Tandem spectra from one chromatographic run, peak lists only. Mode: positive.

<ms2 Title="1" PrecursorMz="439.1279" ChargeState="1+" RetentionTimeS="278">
<mz_array>164.9831 195.0269 259.0580 283.0141 313.0986 383.0393</mz_array>
<intensity_array>0.045 1.000 0.029 0.033 0.341 0.335</intensity_array>
</ms2>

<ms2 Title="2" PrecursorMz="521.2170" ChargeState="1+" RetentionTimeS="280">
<mz_array>94.1212 158.0117 273.1660 336.3704 351.2825 372.9953 432.0805 439.1165 440.1169 488.7844</mz_array>
<intensity_array>0.351 0.237 0.254 0.291 0.271 0.258 0.278 1.000 0.306 0.305</intensity_array>
</ms2>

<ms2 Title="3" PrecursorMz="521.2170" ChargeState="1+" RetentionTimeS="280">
<mz_array>124.1277 153.1878 207.9626 211.2459 247.2702 285.2811 290.1275 303.2640 307.0013 312.2142 320.2679 345.1194 348.1639 365.1995 370.2446 397.3445 401.2302 411.2051 427.1350 447.0544 447.6832 452.2419 453.1478 457.1144 461.1385 463.1893 464.1554 465.0925 475.1063 476.3461 478.3425 489.2972 490.8186 502.9133 503.5156 504.3511</mz_array>
<intensity_array>0.083 0.179 0.092 0.266 0.111 0.150 0.280 0.805 0.091 0.097 0.128 0.154 0.100 0.134 0.143 0.099 0.086 0.105 0.131 0.118 0.237 0.126 0.451 0.200 0.759 0.805 0.172 0.231 0.183 0.188 0.159 0.133 0.124 0.580 0.256 1.000</intensity_array>
</ms2>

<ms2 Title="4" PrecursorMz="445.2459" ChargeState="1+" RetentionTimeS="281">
<mz_array>177.1391 203.1131 211.1136 224.0221 255.1917 255.9445 261.0982 270.3408 287.2158 291.2323 297.2633 315.0526 319.3838 329.3375 333.1228 340.2596 368.1662 369.0109 383.2130 386.0527 387.0207 389.0393 392.4498 399.3403 403.4643 404.1504 407.3180 409.3015 413.1866 417.1976 427.3630 428.3735 429.1597 435.1403 436.9542 445.2417</mz_array>
<intensity_array>0.073 0.057 0.105 0.132 0.087 0.050 0.088 0.065 0.043 0.044 0.074 0.048 0.098 0.104 0.087 0.070 0.146 0.128 0.099 0.049 0.068 0.444 0.112 0.122 0.071 0.091 0.142 0.199 0.062 0.210 0.494 0.229 0.982 0.166 0.241 1.000</intensity_array>
</ms2>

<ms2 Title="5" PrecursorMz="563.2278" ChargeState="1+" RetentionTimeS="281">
<mz_array>145.9901 164.1194 165.0314 195.0417 266.2671 283.1119 313.1198 369.1830 404.7385 439.1292 495.1909 521.1234 546.1219 548.2587</mz_array>
<intensity_array>0.021 0.021 0.020 0.205 0.020 0.037 0.083 0.244 0.023 0.616 1.000 0.155 0.063 0.022</intensity_array>
</ms2>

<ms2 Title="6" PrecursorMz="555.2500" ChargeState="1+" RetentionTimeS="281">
<mz_array>253.1039 255.0329 266.9941 336.9612 345.3107 428.1733 429.2195 451.0233 465.5494 495.1560 496.1590 497.2139 498.0605 499.0354 510.1953 513.2891 519.0661 523.3683 525.0923 537.0353 538.2380 546.9993 549.3543</mz_array>
<intensity_array>0.024 0.040 0.023 0.041 0.029 0.023 0.056 0.033 0.040 0.368 1.000 0.856 0.098 0.020 0.059 0.023 0.030 0.035 0.037 0.071 0.024 0.026 0.020</intensity_array>
</ms2>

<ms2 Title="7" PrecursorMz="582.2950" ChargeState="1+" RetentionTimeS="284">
<mz_array>174.8702 214.2236 264.3310 278.9310 311.1165 359.1494 370.6514 403.2272 405.3764 439.1898 456.2244 481.1696 489.5055 495.1750 496.0441 501.3018 508.3788 509.3221 521.2646 522.1602 523.2009 524.1652 525.3462 526.3798 528.4691 533.1450 538.1381 539.9366 545.2319 546.2448 547.3652 563.6342 564.3718 565.4371 573.3268 576.4856</mz_array>
<intensity_array>0.021 0.039 0.024 0.040 0.026 0.020 0.031 0.021 0.021 0.022 0.034 0.021 0.028 1.000 0.055 0.058 0.039 0.096 0.063 0.108 0.055 0.065 0.086 0.037 0.025 0.023 0.027 0.051 0.038 0.045 0.049 0.110 0.084 0.143 0.031 0.052</intensity_array>
</ms2>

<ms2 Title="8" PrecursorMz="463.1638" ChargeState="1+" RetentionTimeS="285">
<mz_array>147.0670 163.0798 189.0266 245.0710 253.0657 257.1762 274.9920 309.1210 313.1931 351.0002 407.0969 445.4080</mz_array>
<intensity_array>0.057 0.027 0.175 0.121 0.165 0.028 0.727 0.029 0.035 0.346 1.000 0.025</intensity_array>
</ms2>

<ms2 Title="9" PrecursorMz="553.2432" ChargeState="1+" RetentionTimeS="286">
<mz_array>105.0328 158.9308 162.0561 203.1400 210.8164 253.0472 325.9466 427.1855 464.9748 495.1894 497.1339</mz_array>
<intensity_array>0.047 0.065 0.060 0.057 0.059 1.000 0.054 0.132 0.062 0.201 0.151</intensity_array>
</ms2>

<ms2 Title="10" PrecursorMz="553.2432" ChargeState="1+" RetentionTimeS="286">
<mz_array>252.9902 427.2794 442.3102 468.2178 495.1888 497.1675</mz_array>
<intensity_array>0.195 0.075 0.025 0.024 1.000 0.317</intensity_array>
</ms2>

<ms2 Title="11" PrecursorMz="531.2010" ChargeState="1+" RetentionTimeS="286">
<mz_array>209.0954 213.1857 264.2558 269.3171 285.2678 335.0371 359.4309 365.2008 394.1810 401.1445 413.3364 445.2973 446.3065 449.3582 452.6692 456.3126 458.2936 463.1382 467.4767 469.5651 471.0524 472.2913 473.4089 485.1855 489.2446 495.2558 499.2166 502.4341 503.1789 512.5222 513.1869 514.1229 520.5062 521.6238 522.6741 528.1805</mz_array>
<intensity_array>0.188 0.118 0.095 0.094 0.100 0.164 0.201 0.101 0.123 0.144 0.178 0.115 0.163 0.121 0.216 0.118 0.116 0.162 0.140 0.142 1.000 0.517 0.334 0.105 0.169 0.339 0.524 0.173 0.199 0.177 0.470 0.188 0.251 0.149 0.262 0.100</intensity_array>
</ms2>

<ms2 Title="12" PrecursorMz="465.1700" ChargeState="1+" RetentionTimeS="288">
<mz_array>147.1172 148.1205 163.0158 189.0314 190.0350 245.0944 246.0974 275.0085 276.0120 277.0132 351.0399 352.0436 407.1024 408.1061 465.1707</mz_array>
<intensity_array>0.132 0.145 0.045 0.052 0.033 0.055 0.067 0.764 0.349 0.077 0.047 0.085 0.036 0.157 1.000</intensity_array>
</ms2>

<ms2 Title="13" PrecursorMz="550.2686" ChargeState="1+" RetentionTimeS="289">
<mz_array>95.0853 109.1009 111.1146 121.1009 123.1174 135.1171 137.1314 149.1345 200.0019 344.7564 407.4392 488.1967 494.8044</mz_array>
<intensity_array>1.000 0.760 0.352 0.580 0.304 0.335 0.311 0.410 0.324 0.304 0.319 0.292 0.266</intensity_array>
</ms2>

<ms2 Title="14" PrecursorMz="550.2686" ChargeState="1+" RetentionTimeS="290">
<mz_array>163.1165 219.2152 237.2838 239.2568 313.3135 419.1357 423.1168 424.3115 434.2497 448.1016 449.2345 463.4655 464.5050 465.1875 465.9163 469.2916 473.4392 475.9886 479.0121 482.2697 487.1897 490.1109 491.0539 492.2309 493.3929 497.0977 504.1163 505.3663 507.0885 512.0397 513.9954 515.0418 518.2709 531.2615 532.3259 533.3610</mz_array>
<intensity_array>0.187 0.338 1.000 0.315 0.406 0.131 0.116 0.236 0.150 0.120 0.148 0.383 0.231 0.183 0.135 0.141 0.148 0.122 0.138 0.121 0.150 0.387 0.646 0.602 0.279 0.131 0.177 0.176 0.464 0.303 0.400 0.225 0.163 0.581 0.931 0.586</intensity_array>
</ms2>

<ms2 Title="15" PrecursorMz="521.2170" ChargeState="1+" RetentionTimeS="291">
<mz_array>183.1779 211.1333 237.1376 239.1867 285.1911 303.1111 361.3662 389.2053 423.0164 432.9927 445.9908 457.2935 461.1870 462.2355 463.1566 465.2546 468.2632 485.0860 489.2798 503.2985 504.3962 521.2128</mz_array>
<intensity_array>0.109 0.316 0.198 0.040 0.033 0.355 0.124 0.246 0.081 0.076 0.045 0.138 0.356 0.167 0.954 0.177 0.247 0.433 0.250 0.845 0.497 1.000</intensity_array>
</ms2>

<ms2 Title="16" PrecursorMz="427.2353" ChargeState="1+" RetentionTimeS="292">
<mz_array>143.0553 185.0645 203.1949 215.0605 219.0769 221.0580 234.2865 238.9424 251.0793 254.1607 267.1605 269.1428 282.3522 283.2597 287.1511 297.2823 313.3192 315.3033 330.9886 337.3524 339.1539 341.1945 364.2790 367.2028 368.4254 369.2799 371.2928 381.3265 384.1419 386.0586 391.1982 392.3161 397.1250 404.1742 409.1435 410.3478</mz_array>
<intensity_array>0.083 1.000 0.512 0.105 0.104 0.062 0.077 0.175 0.077 0.065 0.082 0.862 0.142 0.064 0.261 0.302 0.067 0.931 0.068 0.107 0.062 0.096 0.094 0.379 0.166 0.163 0.120 0.088 0.123 0.269 0.358 0.068 0.102 0.065 0.655 0.955</intensity_array>
</ms2>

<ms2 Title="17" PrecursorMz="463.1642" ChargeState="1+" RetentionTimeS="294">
<mz_array>179.0890 274.9111 350.9956 407.0805 408.0657</mz_array>
<intensity_array>0.070 0.134 0.057 1.000 0.031</intensity_array>
</ms2>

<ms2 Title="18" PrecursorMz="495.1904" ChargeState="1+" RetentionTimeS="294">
<mz_array>112.9998 127.0156 165.0313 179.0469 181.0263 189.0314 193.0627 195.0420 209.0574 211.0733 229.0992 245.0941 283.1097 313.1202 369.1846 383.0663 439.1288 495.1910</mz_array>
<intensity_array>0.022 0.064 0.117 0.030 0.083 0.040 0.035 1.000 0.022 0.072 0.045 0.098 0.052 0.145 0.269 0.053 0.798 0.390</intensity_array>
</ms2>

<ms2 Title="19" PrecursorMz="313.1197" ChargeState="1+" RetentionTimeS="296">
<mz_array>83.0703 174.9874 201.1326 227.0818 239.2889 253.0808 257.0575 267.1755 281.2635 283.1796 295.2838</mz_array>
<intensity_array>0.619 0.307 0.021 0.075 0.043 0.040 1.000 0.033 0.047 0.025 0.108</intensity_array>
</ms2>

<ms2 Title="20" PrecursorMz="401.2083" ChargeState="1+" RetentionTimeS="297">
<mz_array>188.9641 240.9901 245.0376 301.0915 345.0382</mz_array>
<intensity_array>0.283 0.058 1.000 0.045 0.053</intensity_array>
</ms2>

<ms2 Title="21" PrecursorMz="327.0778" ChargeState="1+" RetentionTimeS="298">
<mz_array>89.0867 116.1335 133.0158 151.1384 175.1228 177.1040 193.2163 194.1032 211.2247 215.1426 217.2111 221.1616 223.0771 225.2796 235.2427 239.2592 250.9996 252.1027 253.2197 254.0387 255.1245 265.1726 267.1068 268.0322 268.9176 271.2239 281.1302 283.1416 284.2242 285.3401 291.2440 295.2820 308.2641 309.1246 310.0873 318.2995</mz_array>
<intensity_array>0.090 0.183 0.331 0.053 0.095 0.160 0.042 0.084 0.036 0.040 0.117 0.077 0.039 0.081 0.128 0.082 0.361 0.044 1.000 0.042 0.067 0.049 0.227 0.092 0.043 0.221 0.074 0.143 0.108 0.066 0.150 0.085 0.150 0.690 0.042 0.097</intensity_array>
</ms2>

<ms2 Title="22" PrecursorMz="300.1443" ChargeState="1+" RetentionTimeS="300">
<mz_array>106.0992 109.0441 155.1892 155.8540 160.0445 168.0697 177.1039 180.1629 184.2097 192.9801 195.9357 199.1251 202.1352 207.1661 212.1096 224.1010 225.0876 226.0705 240.0152 241.0367 243.1978 244.1530 244.8497 246.1357 254.2540 256.3047 257.3037 258.1161 264.1457 265.2619 277.1623 278.0163 281.3005 282.1620 283.1664 285.2088</mz_array>
<intensity_array>0.036 0.080 0.033 0.043 0.106 0.066 0.030 0.048 0.054 0.027 0.052 0.113 0.066 0.055 0.039 0.027 0.092 0.053 0.317 0.087 0.084 0.368 0.035 0.041 0.408 0.061 0.109 0.280 0.129 0.043 0.031 0.028 0.073 1.000 0.838 0.054</intensity_array>
</ms2>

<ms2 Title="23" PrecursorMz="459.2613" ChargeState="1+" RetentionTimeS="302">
<mz_array>133.1487 150.9253 241.2189 248.0922 265.1278 268.7841 297.0645 301.1406 309.2278 329.7470 343.1218 353.2027 357.2661 360.1438 361.2504 369.7517 371.1815 374.2465 385.1337 387.1964 388.7568 395.7392 399.0893 400.2889 401.0602 401.7654 403.1822 414.6978 415.4621 417.1694 418.1272 423.1136 424.0783 441.2362 442.3086 450.2477</mz_array>
<intensity_array>0.149 0.103 0.138 0.095 0.123 0.113 0.118 0.527 0.180 0.135 0.147 0.270 0.218 0.106 0.115 0.138 0.112 0.187 0.123 0.416 0.096 0.100 0.607 0.262 0.584 0.131 1.000 0.595 0.688 0.122 0.223 0.590 0.301 0.995 0.911 0.742</intensity_array>
</ms2>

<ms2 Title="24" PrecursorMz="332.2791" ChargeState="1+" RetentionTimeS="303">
<mz_array>104.9434 122.0359 125.1694 131.0442 135.1803 142.9449 150.1349 164.1866 178.1821 188.0829 191.1718 192.1378 201.1991 230.0862 242.0812 247.3058 250.2158 260.3266 262.0119 262.8575 264.1553 272.0199 272.9983 274.9457 277.3406 286.3090 289.2837 290.1191 290.7379 296.2769 297.2201 300.1662 301.1215 314.1981 315.1331 316.0501</mz_array>
<intensity_array>0.046 0.049 0.036 0.084 0.092 0.036 0.158 0.049 0.063 0.044 0.487 0.120 0.037 0.043 0.068 0.044 0.058 0.065 0.066 0.047 0.067 0.407 0.214 0.085 0.076 0.088 0.105 0.069 0.044 0.286 0.546 0.130 0.070 0.907 1.000 0.074</intensity_array>
</ms2>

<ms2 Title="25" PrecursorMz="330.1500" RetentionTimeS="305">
<mz_array>120.0488 130.0550 184.1541 186.0655 187.0452 207.1564 210.0979 211.1420 213.2700 227.2441 237.1956 238.2193 244.9981 253.1667 254.1205 255.3084 256.1637 258.0938 267.3074 268.2798 269.3111 270.2425 271.0555 272.1407 274.1835 283.2743 284.2718 285.3183 286.2393 288.2281 294.1965 295.3041 298.1201 311.2012 312.2770 313.1721</mz_array>
<intensity_array>0.917 0.059 0.032 0.345 0.065 0.083 0.063 0.031 0.041 0.047 0.086 0.084 0.044 0.028 0.060 0.050 0.109 0.092 0.032 0.133 0.112 0.418 0.032 0.074 0.038 0.033 0.097 0.054 0.046 0.058 0.034 0.033 0.112 0.127 1.000 0.282</intensity_array>
</ms2>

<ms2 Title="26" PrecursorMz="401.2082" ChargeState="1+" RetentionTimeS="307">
<mz_array>189.0401 241.0951 245.0338 300.1106 301.1237 343.0839 344.1879 345.1120 373.3628 383.2997</mz_array>
<intensity_array>0.280 0.059 1.000 0.020 0.068 0.026 0.025 0.113 0.024 0.022</intensity_array>
</ms2>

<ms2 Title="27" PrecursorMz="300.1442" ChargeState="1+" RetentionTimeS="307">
<mz_array>90.0502 128.0782 162.9309 168.1130 169.0803 173.9170 175.9941 177.0397 183.1647 187.0027 189.2421 199.1596 201.1242 207.1729 211.1844 224.0205 225.1644 226.1161 228.0506 232.0901 240.0739 241.1571 244.1629 244.8576 253.1799 254.1790 257.1808 258.2687 258.9978 264.0969 265.2737 271.2606 282.1306 283.2832 291.8590</mz_array>
<intensity_array>0.514 0.022 0.023 0.151 0.037 0.022 0.054 0.048 0.030 0.022 0.020 0.052 0.034 0.028 0.031 0.042 0.046 0.089 0.021 0.026 0.221 0.130 1.000 0.077 0.038 0.112 0.075 0.061 0.031 0.089 0.061 0.030 0.862 0.390 0.037</intensity_array>
</ms2>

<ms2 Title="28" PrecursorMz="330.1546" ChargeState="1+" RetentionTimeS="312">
<mz_array>120.0906 130.1640 145.0257 186.0099 187.0037 207.1967 213.2637 215.9590 228.0755 237.1054 238.0884 253.9641 255.1815 256.2208 258.1284 260.2064 268.2882 269.3359 270.1706 271.1679 272.1351 273.1439 274.1284 283.2583 284.2837 287.2599 288.1944 291.9564 293.9459 295.0901 298.1505 302.1612 312.2800 313.1650 314.0045 330.1562</mz_array>
<intensity_array>0.082 0.026 0.040 0.198 0.022 0.040 0.038 0.019 0.020 0.041 0.066 0.022 0.018 0.040 0.063 0.016 0.123 0.086 0.244 0.034 0.032 0.031 0.034 0.028 0.027 0.034 0.071 0.025 0.034 0.027 0.115 0.038 0.423 0.153 0.017 1.000</intensity_array>
</ms2>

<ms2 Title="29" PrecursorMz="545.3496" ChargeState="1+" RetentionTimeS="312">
<mz_array>114.8592 119.0260 123.8871 127.0155 139.9329 171.1762 189.0326 211.0016 215.0237 241.0636 245.0343 245.0925 254.1179 325.8638 336.0450 345.1378 357.1471 371.1640 371.3736 373.9318 374.3653 381.0421 419.1747 421.1761 423.9872 428.1171</mz_array>
<intensity_array>0.042 0.064 0.038 0.243 0.035 0.045 0.093 0.102 0.090 0.102 1.000 0.231 0.039 0.045 0.042 0.161 0.092 0.137 0.048 0.052 0.048 0.044 0.941 0.046 0.043 0.055</intensity_array>
</ms2>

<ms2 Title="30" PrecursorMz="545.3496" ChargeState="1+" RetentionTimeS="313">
<mz_array>210.9666 245.0267 301.1866 344.2122 345.2000 357.1039 367.2653 371.1884 389.1630 409.1730 414.0597 415.1914 419.2535 425.4415 428.9217 429.7764 454.3625 455.2625 459.8250 474.2461 485.1054 486.4294 487.1281 488.1691 489.1662 500.8359 501.8816 503.2001 507.1160 508.7713 510.1031 514.0790 527.0497 528.0402 536.2139 536.8979</mz_array>
<intensity_array>0.063 0.615 0.046 0.088 0.122 0.078 0.046 0.061 0.067 0.049 0.054 0.081 1.000 0.047 0.075 0.059 0.059 0.053 0.057 0.046 0.515 0.084 0.206 0.080 0.337 0.076 0.075 0.078 0.089 0.188 0.123 0.061 0.522 0.134 0.665 0.481</intensity_array>
</ms2>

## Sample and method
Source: Homo sapiens
Mass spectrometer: LTQ Velos ETD
Preparation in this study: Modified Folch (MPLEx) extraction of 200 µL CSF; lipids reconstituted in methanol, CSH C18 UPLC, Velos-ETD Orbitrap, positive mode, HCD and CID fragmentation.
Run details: method: lipidomics LC-MS/MS positive mode; material: cerebrospinal fluid; clinical group: reference population (no known metabolic disease)
Study: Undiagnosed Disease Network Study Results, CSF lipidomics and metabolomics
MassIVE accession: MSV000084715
